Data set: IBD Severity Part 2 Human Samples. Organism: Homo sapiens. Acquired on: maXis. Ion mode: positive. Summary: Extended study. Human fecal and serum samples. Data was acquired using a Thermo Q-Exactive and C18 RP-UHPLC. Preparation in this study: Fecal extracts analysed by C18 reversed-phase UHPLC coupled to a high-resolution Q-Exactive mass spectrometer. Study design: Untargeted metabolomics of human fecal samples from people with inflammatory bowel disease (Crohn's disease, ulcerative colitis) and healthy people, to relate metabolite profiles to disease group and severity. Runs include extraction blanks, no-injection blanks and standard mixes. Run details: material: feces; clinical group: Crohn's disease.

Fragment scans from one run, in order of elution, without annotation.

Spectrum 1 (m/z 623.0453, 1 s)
331.9542 (11), 393.9716 (23), 413.9772 (16), 415.9748 (15), 455.9872 (23), 475.9942 (24), 477.9893 (42), 540.0070 (100), 541.0061 (14), 558.0165 (34)

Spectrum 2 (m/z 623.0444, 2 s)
331.9532 (9), 393.9708 (18), 413.9773 (11), 415.9743 (10), 455.9901 (14), 475.9931 (19), 477.9892 (34), 540.0075 (100), 541.0084 (11), 558.0167 (31)

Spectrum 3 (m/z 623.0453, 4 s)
351.9601 (7), 393.9711 (17), 413.9769 (12), 415.9730 (14), 455.9883 (15), 475.9938 (18), 477.9879 (36), 540.0065 (100), 541.0048 (12), 558.0165 (29)

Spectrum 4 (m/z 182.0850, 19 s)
65.0384 (10), 77.0382 (13), 91.0543 (100), 92.0568 (6), 95.0489 (32), 105.0448 (6), 107.0491 (28), 119.0493 (14), 123.0448 (8), 136.0750 (7)

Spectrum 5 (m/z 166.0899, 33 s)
77.0384 (32), 79.0545 (7), 84.9602 (11), 91.0539 (15), 95.0499 (8), 102.0466 (8), 103.0545 (100), 104.0570 (7), 105.0453 (8), 120.0811 (43)

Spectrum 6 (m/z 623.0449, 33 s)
331.9526 (10), 393.9711 (13), 413.9761 (10), 415.9732 (10), 455.9878 (13), 475.9943 (20), 477.9905 (36), 540.0065 (100), 541.0071 (9), 558.0173 (32)

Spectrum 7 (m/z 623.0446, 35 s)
331.9546 (6), 393.9705 (18), 413.9766 (12), 415.9727 (11), 455.9893 (16), 475.9925 (20), 477.9903 (34), 540.0062 (100), 541.0091 (8), 558.0167 (33)

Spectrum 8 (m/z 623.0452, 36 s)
331.9531 (7), 393.9668 (17), 413.9762 (12), 415.9728 (15), 455.9885 (14), 475.9928 (22), 477.9891 (34), 540.0063 (100), 541.0061 (10), 558.0155 (33)

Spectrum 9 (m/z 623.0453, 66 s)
331.9561 (10), 393.9708 (15), 413.9784 (10), 415.9737 (14), 455.9892 (15), 475.9933 (20), 477.9899 (33), 540.0070 (100), 541.0085 (9), 558.0163 (22)

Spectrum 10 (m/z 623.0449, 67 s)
331.9542 (9), 393.9699 (17), 413.9755 (12), 415.9700 (12), 455.9864 (18), 475.9963 (21), 477.9893 (43), 540.0065 (100), 541.0103 (9), 558.0179 (33)

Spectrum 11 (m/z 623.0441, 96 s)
351.9579 (8), 393.9721 (16), 413.9772 (11), 415.9742 (9), 455.9911 (16), 475.9930 (22), 477.9881 (38), 540.0067 (100), 541.0085 (15), 558.0154 (35)

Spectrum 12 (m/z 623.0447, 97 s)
331.9527 (6), 393.9711 (17), 413.9765 (11), 415.9724 (9), 455.9859 (13), 475.9915 (19), 477.9889 (39), 540.0071 (100), 541.0070 (12), 558.0154 (29)

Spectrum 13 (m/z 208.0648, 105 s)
89.0382 (17), 92.0496 (7), 106.0649 (7), 107.0484 (6), 116.0495 (100), 117.0522 (6), 134.0597 (37), 144.0441 (75), 162.0549 (85), 163.0559 (7)

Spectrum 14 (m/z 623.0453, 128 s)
351.9617 (9), 393.9701 (18), 413.9780 (13), 415.9723 (16), 455.9890 (21), 475.9928 (22), 477.9899 (39), 540.0051 (100), 541.0082 (11), 558.0181 (28)

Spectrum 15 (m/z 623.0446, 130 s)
331.9539 (9), 393.9700 (14), 413.9771 (8), 415.9728 (11), 455.9893 (20), 475.9970 (20), 477.9879 (29), 540.0057 (100), 541.0092 (12), 558.0150 (34)

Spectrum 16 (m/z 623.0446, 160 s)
331.9576 (13), 393.9715 (21), 413.9745 (12), 415.9723 (16), 455.9887 (12), 475.9944 (19), 477.9889 (42), 540.0077 (100), 541.0127 (13), 558.0182 (33)

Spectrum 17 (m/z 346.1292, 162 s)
119.0602 (26), 123.0693 (17), 126.0379 (9), 136.0757 (7), 154.0320 (100), 155.0373 (10), 228.0686 (63), 229.0731 (8), 239.1046 (12), 313.1430 (14)

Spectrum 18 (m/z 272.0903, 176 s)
84.0814 (9), 94.0653 (9), 119.0600 (58), 122.0589 (19), 123.0664 (22), 126.0389 (8), 154.0311 (100), 156.0289 (11), 222.1035 (14), 239.1047 (7)

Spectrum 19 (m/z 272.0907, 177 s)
84.9610 (7), 94.0655 (19), 119.0602 (46), 122.0599 (24), 123.0685 (13), 126.0367 (7), 154.0317 (100), 155.0361 (15), 156.0306 (8), 239.1031 (8)

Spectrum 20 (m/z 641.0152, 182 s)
504.0210 (72), 602.0174 (100), 639.2833 (84)

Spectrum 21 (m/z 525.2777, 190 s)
223.1073 (24), 265.1284 (18), 306.1452 (56), 307.1321 (19), 335.1278 (23), 349.1500 (54), 350.1479 (19), 377.1447 (26), 412.1811 (100), 413.1841 (19)

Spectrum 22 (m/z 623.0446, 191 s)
351.9601 (8), 393.9729 (17), 413.9771 (11), 415.9742 (15), 455.9883 (24), 475.9923 (25), 477.9890 (36), 540.0057 (100), 541.0097 (14), 558.0181 (33)

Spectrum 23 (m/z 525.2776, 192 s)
223.1056 (20), 305.1465 (10), 306.1460 (22), 349.1486 (27), 350.1527 (16), 377.1492 (18), 402.2002 (15), 412.1830 (100), 413.1884 (23), 466.2202 (10)

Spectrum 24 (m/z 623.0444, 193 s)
331.9559 (7), 393.9713 (19), 413.9744 (10), 415.9739 (9), 455.9878 (18), 475.9921 (25), 477.9901 (45), 540.0066 (100), 541.0063 (16), 558.0165 (33)

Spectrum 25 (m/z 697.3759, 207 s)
180.0989 (95), 215.1335 (76), 259.0448 (89), 461.9632 (75), 500.7778 (79), 517.1317 (100), 527.8478 (93), 571.2198 (87)

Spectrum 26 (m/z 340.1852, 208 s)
168.1015 (56), 186.9250 (50), 329.9109 (42), 337.6730 (100)

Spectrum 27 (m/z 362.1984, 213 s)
107.0506 (47), 133.0852 (73), 148.0785 (52), 161.0647 (44), 240.1104 (54), 260.9310 (53), 302.8905 (59), 326.1427 (51), 359.6829 (100), 360.1799 (63)

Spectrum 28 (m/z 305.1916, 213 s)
83.0857 (10), 110.0989 (10), 120.0803 (23), 121.0890 (34), 134.0960 (7), 135.1044 (4), 138.0901 (25), 180.1014 (100), 181.1021 (8), 182.1086 (5)

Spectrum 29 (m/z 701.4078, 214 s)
343.0857 (11), 369.0657 (60), 370.0600 (9), 375.0817 (17), 387.0752 (100), 388.0797 (22), 405.0854 (8), 644.0115 (8), 681.1617 (8), 699.1747 (17)

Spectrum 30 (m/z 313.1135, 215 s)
107.0493 (41), 131.0503 (12), 203.0858 (19), 207.0788 (11), 221.0956 (47), 225.0905 (39), 231.0810 (100), 232.0848 (26), 249.0907 (91), 250.0951 (15)

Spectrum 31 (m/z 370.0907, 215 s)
106.0651 (10), 122.0595 (5), 135.0551 (82), 136.0755 (23), 204.0632 (7), 205.0710 (11), 236.0353 (100), 237.0381 (10), 254.0926 (6), 337.1030 (13)

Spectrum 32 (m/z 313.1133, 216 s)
107.0485 (37), 202.0771 (10), 203.0848 (20), 204.0901 (10), 221.0962 (53), 225.0912 (16), 231.0798 (100), 232.0842 (20), 249.0900 (74), 250.1006 (13)

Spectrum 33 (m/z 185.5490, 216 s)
106.0650 (25), 107.0726 (27), 108.0801 (14), 122.0605 (13), 134.0477 (18), 136.0761 (35), 137.0163 (23), 138.0251 (6), 166.0193 (100), 167.0221 (5)

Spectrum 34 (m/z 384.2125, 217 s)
126.0905 (45), 133.0846 (40), 168.1093 (33), 180.1024 (54), 331.2152 (33), 335.0633 (36), 367.0783 (100), 381.1906 (46), 381.6965 (73), 382.1180 (32)

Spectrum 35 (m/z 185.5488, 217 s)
80.0491 (11), 92.0509 (6), 106.0655 (17), 107.0728 (33), 108.0805 (11), 122.0593 (24), 134.0475 (15), 136.0759 (40), 137.0167 (26), 166.0198 (100)

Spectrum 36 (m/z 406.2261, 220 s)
99.9909 (40), 120.0818 (57), 133.0839 (52), 180.1036 (48), 187.0729 (62), 206.1178 (45), 240.0314 (55), 329.1144 (43), 403.7115 (100), 404.2127 (77)

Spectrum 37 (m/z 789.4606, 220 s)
187.1095 (100), 702.0833 (97)

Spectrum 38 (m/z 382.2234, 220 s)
83.0860 (4), 107.0492 (26), 121.0651 (10), 138.0898 (6), 149.0590 (12), 180.1030 (100), 181.1074 (14), 220.1339 (29), 237.1603 (17), 250.9375 (4)

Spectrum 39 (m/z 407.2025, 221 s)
136.0743 (77), 156.0426 (86), 195.0909 (100), 210.0303 (66), 249.0784 (78), 276.0228 (73), 301.0771 (68), 319.1318 (72), 350.0899 (75), 405.2447 (73)

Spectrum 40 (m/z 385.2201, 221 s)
72.0801 (22), 107.0494 (61), 108.0808 (12), 121.0642 (26), 149.0588 (55), 150.0606 (13), 180.1019 (36), 181.1043 (11), 220.1336 (100), 237.1552 (14)

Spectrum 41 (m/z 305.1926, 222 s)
95.0864 (10), 108.0802 (30), 120.0811 (27), 121.0877 (17), 124.0754 (27), 138.0919 (25), 162.0925 (16), 166.0880 (14), 180.1013 (100), 181.1058 (11)

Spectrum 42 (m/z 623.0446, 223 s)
289.9467 (7), 331.9531 (7), 393.9681 (10), 413.9769 (10), 455.9871 (16), 475.9947 (17), 477.9901 (32), 540.0070 (100), 541.0092 (13), 558.0171 (30)

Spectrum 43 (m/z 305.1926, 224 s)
95.0853 (18), 108.0807 (37), 120.0806 (22), 121.0892 (19), 122.0949 (11), 124.0756 (35), 138.0923 (27), 162.0912 (16), 180.1020 (100), 181.1050 (15)

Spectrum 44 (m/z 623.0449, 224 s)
393.9710 (19), 413.9789 (7), 415.9738 (12), 455.9901 (17), 457.9856 (8), 475.9955 (20), 477.9897 (41), 540.0063 (100), 541.0027 (13), 558.0190 (30)

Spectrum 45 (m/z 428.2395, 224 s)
116.0719 (56), 144.0745 (71), 151.0801 (69), 168.1015 (57), 298.1792 (48), 302.1375 (76), 373.2384 (56), 383.3733 (54), 421.1215 (47), 425.2242 (100)

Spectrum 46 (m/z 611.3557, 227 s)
142.0867 (11), 180.1001 (16), 329.1810 (11), 344.1726 (10), 345.1810 (100), 346.1870 (30), 470.2631 (89), 471.2694 (36), 486.2614 (88), 487.2635 (12)

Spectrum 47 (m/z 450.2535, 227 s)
121.1020 (26), 144.0770 (28), 156.0794 (22), 183.0855 (21), 379.1657 (19), 447.1404 (33), 447.2357 (100), 448.0796 (41), 448.1447 (20), 448.2408 (20)

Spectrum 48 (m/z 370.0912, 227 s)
106.0657 (6), 135.0547 (64), 136.0775 (11), 204.0638 (5), 205.0711 (10), 236.0351 (100), 237.0368 (16), 238.0312 (7), 254.0934 (5), 337.1032 (18)

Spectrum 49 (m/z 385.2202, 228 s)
72.0810 (26), 107.0490 (15), 121.0649 (68), 122.0698 (6), 149.0595 (66), 150.0634 (9), 220.1333 (100), 221.1356 (14), 237.1598 (22), 238.1639 (5)

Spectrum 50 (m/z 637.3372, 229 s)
329.1528 (1), 343.1653 (31), 344.1735 (100), 345.1758 (19), 346.1786 (3), 468.2489 (2), 469.2582 (19), 470.2594 (7), 512.2406 (13), 513.2437 (4)

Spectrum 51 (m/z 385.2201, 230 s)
107.0495 (11), 121.0649 (36), 148.0777 (3), 149.0601 (61), 150.0626 (7), 219.1500 (5), 220.1332 (100), 221.1400 (9), 237.1600 (30), 238.1609 (5)

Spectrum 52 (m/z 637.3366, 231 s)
343.1651 (46), 344.1733 (100), 345.1759 (27), 346.1821 (3), 468.2512 (3), 469.2578 (33), 470.2606 (7), 512.2382 (17), 513.2484 (6), 633.8342 (8)

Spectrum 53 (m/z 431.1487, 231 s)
96.0808 (8), 114.0917 (8), 248.0895 (3), 301.0304 (100), 302.0324 (14), 384.0986 (7), 413.1302 (3), 414.1136 (55), 415.1156 (9), 416.1173 (3)

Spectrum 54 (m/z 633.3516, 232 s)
271.0936 (25), 344.1714 (93), 345.1417 (26), 377.1605 (32), 469.2604 (55), 510.2171 (29), 512.2451 (46), 622.0186 (29), 630.2373 (27), 630.3322 (100)

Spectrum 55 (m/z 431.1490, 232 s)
96.0820 (7), 115.0949 (5), 237.0147 (6), 301.0301 (100), 302.0321 (11), 384.1026 (7), 411.0760 (5), 413.1307 (8), 414.1131 (59), 415.1161 (11)

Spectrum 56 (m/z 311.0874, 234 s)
92.0495 (61), 108.0445 (84), 127.0503 (6), 141.0536 (15), 154.0610 (19), 155.0690 (7), 156.0114 (25), 156.0766 (100), 157.0794 (6), 173.0588 (16)

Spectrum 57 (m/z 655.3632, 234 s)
133.0866 (34), 293.1848 (34), 305.1801 (40), 652.3497 (100), 652.8730 (57)

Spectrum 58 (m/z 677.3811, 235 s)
177.1121 (28), 180.1065 (34), 673.0117 (27), 674.3566 (89), 674.8595 (100), 675.3588 (58)

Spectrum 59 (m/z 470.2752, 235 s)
83.0857 (9), 110.0702 (12), 156.0761 (18), 161.0731 (9), 166.0837 (15), 180.1020 (7), 255.0075 (7), 344.1750 (19), 345.1807 (100), 346.1906 (9)

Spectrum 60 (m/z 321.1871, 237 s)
83.0859 (26), 108.0805 (100), 126.0911 (29), 136.0760 (82), 137.0774 (10), 150.0905 (76), 151.0935 (12), 168.1013 (29), 178.0863 (26), 196.0947 (20)
